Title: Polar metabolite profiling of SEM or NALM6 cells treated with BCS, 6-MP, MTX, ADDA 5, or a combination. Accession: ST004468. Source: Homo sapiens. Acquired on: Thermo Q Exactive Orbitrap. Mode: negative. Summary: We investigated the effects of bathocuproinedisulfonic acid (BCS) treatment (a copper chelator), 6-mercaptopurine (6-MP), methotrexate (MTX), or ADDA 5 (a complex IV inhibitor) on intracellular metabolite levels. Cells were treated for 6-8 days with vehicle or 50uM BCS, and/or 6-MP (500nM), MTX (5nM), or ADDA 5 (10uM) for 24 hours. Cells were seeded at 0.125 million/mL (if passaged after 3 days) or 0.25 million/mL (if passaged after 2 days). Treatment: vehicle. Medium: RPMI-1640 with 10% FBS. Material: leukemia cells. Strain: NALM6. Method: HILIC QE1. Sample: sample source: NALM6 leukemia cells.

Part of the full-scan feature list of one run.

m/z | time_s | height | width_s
353.071 | 470 | 6.5e5 | 6
402.117 | 470 | 6.3e5 | 10
244.023 | 470 | 6.0e5 | 6
318.096 | 470 | 5.9e5 | 10
294.083 | 470 | 5.1e5 | 13
375.086 | 470 | 5.0e5 | 9
284.042 | 470 | 5.0e5 | 7
365.009 | 470 | 4.9e5 | 11
262.057 | 470 | 4.8e5 | 10
586.993 | 470 | 4.6e5 | 21
380.065 | 470 | 4.6e5 | 10
105.019 | 471 | 6.7e6 | 6
163.025 | 471 | 5.9e6 | 22
182.010 | 471 | 5.4e6 | 21
99.009 | 471 | 5.0e6 | 14
208.986 | 471 | 4.0e6 | 21
154.015 | 471 | 3.6e6 | 27
213.982 | 471 | 3.6e6 | 27
98.967 | 471 | 3.5e6 | 8
167.045 | 471 | 3.5e6 | 14
183.007 | 471 | 3.4e6 | 19
169.992 | 471 | 3.4e6 | 21
190.036 | 471 | 2.3e6 | 24
117.019 | 471 | 2.0e6 | 18
158.994 | 471 | 1.8e6 | 10
130.051 | 471 | 1.3e6 | 14
142.015 | 471 | 1.0e6 | 19
170.010 | 471 | 9.6e5 | 21
168.984 | 471 | 8.0e5 | 19
172.025 | 471 | 6.9e5 | 21
164.057 | 471 | 5.3e5 | 16
160.025 | 471 | 5.0e5 | 24
217.030 | 471 | 5.0e5 | 11
174.041 | 471 | 4.8e5 | 14
224.996 | 471 | 4.6e5 | 5
260.993 | 471 | 4.5e5 | 13
173.009 | 473 | 6.9e6 | 14
364.058 | 473 | 6.4e6 | 11
353.054 | 473 | 5.4e6 | 5
197.808 | 473 | 4.9e6 | 6
138.020 | 473 | 4.2e6 | 21
337.059 | 473 | 3.5e6 | 7
137.036 | 473 | 3.2e6 | 16
320.063 | 473 | 3.1e6 | 10
195.811 | 473 | 3.0e6 | 6
309.064 | 473 | 2.7e6 | 5
249.062 | 473 | 2.7e6 | 5
331.072 | 473 | 2.6e6 | 10
169.062 | 473 | 2.6e6 | 13
335.043 | 473 | 2.5e6 | 5
382.966 | 473 | 2.3e6 | 3
383.065 | 473 | 2.2e6 | 8
133.041 | 473 | 2.1e6 | 11
89.025 | 473 | 2.0e6 | 18
106.996 | 473 | 2.0e6 | 6
291.073 | 473 | 2.0e6 | 10
335.017 | 473 | 2.0e6 | 10
123.999 | 473 | 2.0e6 | 16
439.091 | 473 | 1.9e6 | 8
199.805 | 473 | 1.8e6 | 6
562.954 | 473 | 1.8e6 | 8
247.046 | 473 | 1.8e6 | 10
307.048 | 473 | 1.8e6 | 3
271.058 | 473 | 1.8e6 | 8
215.033 | 473 | 1.8e6 | 13
283.988 | 473 | 1.7e6 | 5
88.041 | 473 | 1.6e6 | 16
133.014 | 473 | 1.6e6 | 16
226.013 | 473 | 1.5e6 | 5
352.058 | 473 | 1.3e6 | 8
210.983 | 473 | 1.3e6 | 14
116.983 | 473 | 1.2e6 | 6
402.014 | 473 | 1.1e6 | 6
229.977 | 473 | 1.1e6 | 5
139.051 | 473 | 1.1e6 | 13
191.037 | 473 | 1.0e6 | 6
302.052 | 473 | 1.0e6 | 8
145.024 | 473 | 1.0e6 | 6
171.007 | 473 | 1.0e6 | 13
259.985 | 473 | 1.0e6 | 8
321.081 | 473 | 9.4e5 | 7
276.988 | 473 | 9.2e5 | 3
351.038 | 473 | 9.0e5 | 6
113.025 | 473 | 8.9e5 | 14
451.091 | 473 | 8.8e5 | 7
249.026 | 473 | 8.7e5 | 7
263.041 | 473 | 8.5e5 | 7
193.036 | 473 | 8.5e5 | 8
431.077 | 473 | 8.5e5 | 7
230.067 | 473 | 8.4e5 | 7
275.042 | 473 | 8.4e5 | 12
336.063 | 473 | 8.3e5 | 3
287.041 | 473 | 8.1e5 | 8
426.938 | 473 | 8.1e5 | 13
83.014 | 473 | 7.6e5 | 24
166.015 | 473 | 7.5e5 | 16
269.015 | 473 | 7.4e5 | 4
334.077 | 473 | 7.1e5 | 8
334.047 | 473 | 7.0e5 | 7
280.973 | 473 | 6.8e5 | 7
201.041 | 473 | 6.7e5 | 6
438.094 | 473 | 6.7e5 | 5
325.042 | 473 | 6.7e5 | 6
138.002 | 473 | 6.7e5 | 14
578.949 | 473 | 6.7e5 | 3
469.102 | 473 | 6.6e5 | 7
428.096 | 473 | 6.5e5 | 10
345.028 | 473 | 6.5e5 | 5
274.057 | 473 | 6.4e5 | 8
199.073 | 473 | 6.4e5 | 14
333.028 | 473 | 6.2e5 | 3
171.041 | 473 | 6.2e5 | 13
293.052 | 473 | 6.1e5 | 3
184.025 | 473 | 6.0e5 | 6
118.999 | 473 | 5.9e5 | 13
185.987 | 473 | 5.7e5 | 16
229.036 | 473 | 5.7e5 | 5
382.068 | 473 | 5.5e5 | 8
152.036 | 473 | 5.3e5 | 14
308.068 | 473 | 5.0e5 | 10
337.014 | 473 | 4.9e5 | 7
167.035 | 473 | 4.9e5 | 13
153.019 | 473 | 4.6e5 | 14
248.974 | 473 | 4.6e5 | 5
306.052 | 473 | 4.5e5 | 5
159.030 | 473 | 4.4e5 | 13
168.054 | 475 | 8.8e5 | 13
212.003 | 475 | 6.8e5 | 14
275.014 | 475 | 5.6e5 | 10
105.019 | 479 | 6.0e6 | 10
94.981 | 479 | 6.0e6 | 14
101.025 | 479 | 3.1e6 | 18
435.079 | 479 | 2.9e6 | 8
149.036 | 479 | 2.8e6 | 10
111.009 | 479 | 2.6e6 | 16
346.057 | 479 | 2.3e6 | 5
255.993 | 479 | 2.0e6 | 11
88.004 | 479 | 1.9e6 | 37
130.015 | 479 | 1.4e6 | 16
138.986 | 479 | 1.2e6 | 14
276.073 | 479 | 1.2e6 | 5
152.989 | 479 | 1.2e6 | 14
379.034 | 479 | 1.2e6 | 6
266.089 | 479 | 1.1e6 | 5
122.025 | 479 | 9.7e5 | 21
280.029 | 479 | 9.7e5 | 4
110.025 | 479 | 8.8e5 | 16
203.020 | 479 | 8.8e5 | 14
255.233 | 479 | 8.3e5 | 9
181.992 | 479 | 7.1e5 | 14
110.991 | 479 | 6.8e5 | 14
153.031 | 479 | 6.7e5 | 21
72.993 | 479 | 6.4e5 | 16
409.045 | 479 | 6.2e5 | 6
465.070 | 479 | 6.0e5 | 5
162.041 | 479 | 5.6e5 | 14
293.176 | 479 | 5.5e5 | 5
377.073 | 479 | 5.4e5 | 6
461.013 | 479 | 5.4e5 | 8
144.031 | 479 | 5.2e5 | 16
135.057 | 479 | 5.2e5 | 14
183.013 | 479 | 5.1e5 | 21
381.049 | 479 | 4.8e5 | 5
98.025 | 479 | 4.7e5 | 32
102.020 | 479 | 4.6e5 | 16
397.044 | 479 | 4.6e5 | 4
335.063 | 481 | 1.9e6 | 6
151.004 | 481 | 5.7e6 | 6
245.031 | 481 | 3.8e6 | 8
383.986 | 481 | 3.7e6 | 6
563.949 | 481 | 3.4e6 | 14
540.055 | 481 | 3.3e6 | 8
662.104 | 481 | 3.0e6 | 8
151.051 | 481 | 1.9e6 | 13
698.080 | 481 | 1.2e6 | 6
261.062 | 481 | 1.1e6 | 8
121.041 | 481 | 1.1e6 | 14
123.009 | 481 | 1.1e6 | 16
703.998 | 481 | 9.1e5 | 6
109.041 | 481 | 8.9e5 | 14
100.041 | 481 | 8.5e5 | 14
166.999 | 481 | 8.1e5 | 6
136.040 | 481 | 8.1e5 | 16
320.965 | 481 | 8.0e5 | 5
292.067 | 481 | 7.4e5 | 5
148.033 | 481 | 7.2e5 | 16
576.032 | 481 | 6.8e5 | 6
184.992 | 481 | 6.7e5 | 8
167.005 | 481 | 6.1e5 | 13
350.976 | 481 | 5.5e5 | 5
419.065 | 481 | 5.1e5 | 10
505.003 | 481 | 5.1e5 | 8
333.028 | 481 | 5.0e5 | 6
136.028 | 481 | 4.8e5 | 11
197.003 | 481 | 4.7e5 | 10
335.953 | 481 | 4.6e5 | 4
251.078 | 481 | 4.5e5 | 5
274.972 | 481 | 4.4e5 | 5
337.042 | 487 | 1.6e6 | 5
281.471 | 487 | 9.6e5 | 9
306.986 | 489 | 6.8e6 | 4
99.009 | 489 | 4.7e6 | 5
249.062 | 489 | 1.7e6 | 4
137.036 | 489 | 1.4e6 | 19
349.059 | 489 | 1.3e6 | 12
259.985 | 489 | 1.2e6 | 4
317.033 | 489 | 1.0e6 | 5
339.058 | 489 | 9.4e5 | 5
266.089 | 489 | 9.1e5 | 4
278.999 | 489 | 9.0e5 | 4
255.233 | 489 | 7.9e5 | 3
233.067 | 489 | 7.8e5 | 5
110.991 | 489 | 7.2e5 | 6
321.047 | 489 | 7.1e5 | 5
123.009 | 489 | 7.0e5 | 13
308.982 | 489 | 6.3e5 | 5
276.988 | 489 | 6.2e5 | 5
231.062 | 489 | 6.0e5 | 4
316.036 | 489 | 5.8e5 | 5
421.063 | 489 | 5.8e5 | 5
230.067 | 489 | 5.8e5 | 4
355.053 | 489 | 5.2e5 | 6
247.094 | 489 | 5.2e5 | 4
246.034 | 489 | 4.8e5 | 4
129.039 | 489 | 4.7e5 | 6
229.987 | 489 | 4.7e5 | 5
343.077 | 489 | 4.5e5 | 5
99.009 | 494 | 6.2e6 | 6
71.014 | 494 | 5.3e6 | 8
175.008 | 494 | 4.1e6 | 6
563.949 | 494 | 3.8e6 | 5
209.031 | 494 | 3.8e6 | 6
192.023 | 494 | 3.0e6 | 11
331.073 | 494 | 2.3e6 | 6
96.970 | 494 | 2.2e6 | 5
83.014 | 494 | 2.0e6 | 18
89.025 | 494 | 2.0e6 | 16
126.003 | 494 | 1.9e6 | 6
203.020 | 494 | 1.7e6 | 6
127.051 | 494 | 1.6e6 | 6
265.057 | 494 | 1.5e6 | 5
249.062 | 494 | 1.4e6 | 4
391.033 | 494 | 1.2e6 | 6
126.020 | 494 | 1.2e6 | 13
271.005 | 494 | 1.1e6 | 4
146.065 | 494 | 1.1e6 | 6
276.988 | 494 | 9.0e5 | 5
335.063 | 494 | 7.4e5 | 4
382.966 | 494 | 7.3e5 | 6
235.046 | 494 | 7.2e5 | 4
364.053 | 494 | 6.7e5 | 6
363.038 | 494 | 6.7e5 | 4
475.067 | 494 | 6.6e5 | 4
393.080 | 494 | 6.1e5 | 6
287.041 | 494 | 5.6e5 | 6
303.037 | 494 | 5.3e5 | 6
317.033 | 494 | 5.3e5 | 5
349.059 | 494 | 5.2e5 | 4
479.086 | 494 | 5.1e5 | 5
283.265 | 494 | 5.0e5 | 4
390.038 | 494 | 4.7e5 | 5
245.972 | 494 | 4.5e5 | 5
293.176 | 494 | 4.5e5 | 4
173.010 | 495 | 6.8e6 | 13
174.964 | 495 | 6.6e6 | 11
175.012 | 495 | 5.4e6 | 8
85.030 | 495 | 3.3e6 | 8
385.063 | 495 | 3.0e6 | 5
208.986 | 495 | 2.9e6 | 19
303.466 | 495 | 2.7e6 | 5
175.085 | 495 | 2.7e6 | 5
322.022 | 495 | 2.6e6 | 6
175.044 | 495 | 2.3e6 | 8
375.003 | 495 | 2.0e6 | 5
365.036 | 495 | 2.0e6 | 6
175.001 | 495 | 1.9e6 | 11
406.009 | 495 | 1.9e6 | 6
266.089 | 495 | 1.6e6 | 6
229.976 | 495 | 1.6e6 | 6
570.998 | 495 | 1.5e6 | 5
214.036 | 495 | 1.4e6 | 13
151.004 | 495 | 1.4e6 | 6
259.985 | 495 | 1.4e6 | 6
456.025 | 495 | 1.3e6 | 6
320.063 | 495 | 1.3e6 | 6
138.986 | 495 | 1.2e6 | 8
73.030 | 495 | 1.1e6 | 13
152.989 | 495 | 1.1e6 | 8
261.062 | 495 | 1.0e6 | 6
217.035 | 495 | 1.0e6 | 8
136.040 | 495 | 1.0e6 | 13
379.052 | 495 | 9.0e5 | 6
337.042 | 495 | 8.9e5 | 5
249.026 | 495 | 8.7e5 | 6
212.999 | 495 | 8.6e5 | 10
349.042 | 495 | 8.4e5 | 6
255.233 | 495 | 8.3e5 | 6
369.057 | 495 | 8.3e5 | 6
259.977 | 495 | 8.3e5 | 5
323.063 | 495 | 7.9e5 | 5
122.025 | 495 | 7.9e5 | 8
258.985 | 495 | 7.8e5 | 6
231.051 | 495 | 7.3e5 | 5
387.039 | 495 | 6.6e5 | 6
155.993 | 495 | 6.5e5 | 8
291.073 | 495 | 6.4e5 | 6
382.063 | 495 | 6.4e5 | 6
389.034 | 495 | 6.3e5 | 6
292.068 | 495 | 6.0e5 | 6
330.047 | 495 | 6.0e5 | 4
118.999 | 495 | 6.0e5 | 8
309.916 | 495 | 5.9e5 | 5
428.969 | 495 | 5.6e5 | 5
263.041 | 495 | 5.4e5 | 6
442.122 | 495 | 5.3e5 | 5
265.021 | 495 | 5.1e5 | 5
246.035 | 495 | 4.8e5 | 5
476.051 | 495 | 4.7e5 | 5
472.056 | 495 | 4.5e5 | 5
175.041 | 497 | 4.7e6 | 13
393.049 | 497 | 1.5e6 | 6
426.938 | 497 | 8.8e5 | 5
263.002 | 497 | 6.6e5 | 4
533.060 | 497 | 6.2e5 | 5
229.036 | 497 | 5.2e5 | 4
352.955 | 497 | 4.7e5 | 5
101.024 | 500 | 5.3e6 | 10
88.012 | 500 | 7.4e5 | 8
265.021 | 500 | 5.7e5 | 5
351.080 | 500 | 5.1e5 | 5
358.047 | 502 | 7.3e6 | 4
112.988 | 502 | 6.7e6 | 18
213.982 | 502 | 6.7e6 | 16
175.088 | 502 | 6.3e6 | 11
257.982 | 502 | 6.2e6 | 5
111.009 | 502 | 6.0e6 | 13
175.037 | 502 | 5.9e6 | 8
99.009 | 502 | 5.7e6 | 10
353.993 | 502 | 4.2e6 | 4
396.960 | 502 | 4.0e6 | 4
71.014 | 502 | 3.8e6 | 8
385.063 | 502 | 3.1e6 | 5
253.002 | 502 | 3.0e6 | 5
277.057 | 502 | 2.9e6 | 4
389.014 | 502 | 2.8e6 | 4
189.004 | 502 | 2.7e6 | 6
211.002 | 502 | 2.6e6 | 14
247.046 | 502 | 2.5e6 | 5
157.015 | 502 | 2.5e6 | 13
123.999 | 502 | 2.4e6 | 14
106.996 | 502 | 2.3e6 | 6
393.014 | 502 | 2.3e6 | 4
321.047 | 502 | 2.1e6 | 3
231.062 | 502 | 2.0e6 | 4
305.052 | 502 | 1.8e6 | 5
432.061 | 502 | 1.6e6 | 5
234.992 | 502 | 1.6e6 | 4
139.004 | 502 | 1.5e6 | 6
322.022 | 502 | 1.4e6 | 3
176.104 | 502 | 1.4e6 | 6
320.063 | 502 | 1.4e6 | 4
117.008 | 502 | 1.4e6 | 6
130.023 | 502 | 1.3e6 | 13
364.992 | 502 | 1.2e6 | 4
276.987 | 502 | 1.2e6 | 5
249.062 | 502 | 1.2e6 | 4
249.025 | 502 | 1.2e6 | 5
403.969 | 502 | 1.2e6 | 5
391.034 | 502 | 1.2e6 | 4
349.042 | 502 | 1.1e6 | 4
131.035 | 502 | 1.1e6 | 6
167.989 | 502 | 1.0e6 | 8
91.727 | 502 | 1.0e6 | 6
128.007 | 502 | 9.6e5 | 13
80.965 | 502 | 9.3e5 | 10
342.058 | 502 | 8.8e5 | 4
293.176 | 502 | 8.6e5 | 5
337.042 | 502 | 8.0e5 | 4
283.265 | 502 | 7.3e5 | 5
428.968 | 502 | 7.2e5 | 5
175.343 | 502 | 7.2e5 | 5
572.000 | 502 | 6.6e5 | 4
348.058 | 502 | 6.6e5 | 4
392.052 | 502 | 6.5e5 | 5
274.057 | 502 | 6.4e5 | 5
260.993 | 502 | 6.4e5 | 5
121.041 | 502 | 6.3e5 | 6
85.004 | 502 | 6.2e5 | 11
293.052 | 502 | 6.1e5 | 5
475.067 | 502 | 5.8e5 | 5
375.015 | 502 | 5.6e5 | 5
382.063 | 502 | 5.6e5 | 4
347.043 | 502 | 5.3e5 | 5
435.078 | 503 | 9.5e5 | 5
261.073 | 504 | 7.2e6 | 5
198.990 | 504 | 3.4e6 | 19
409.099 | 504 | 1.6e6 | 5
393.049 | 504 | 1.6e6 | 5
233.030 | 504 | 1.2e6 | 5
323.062 | 504 | 1.1e6 | 5
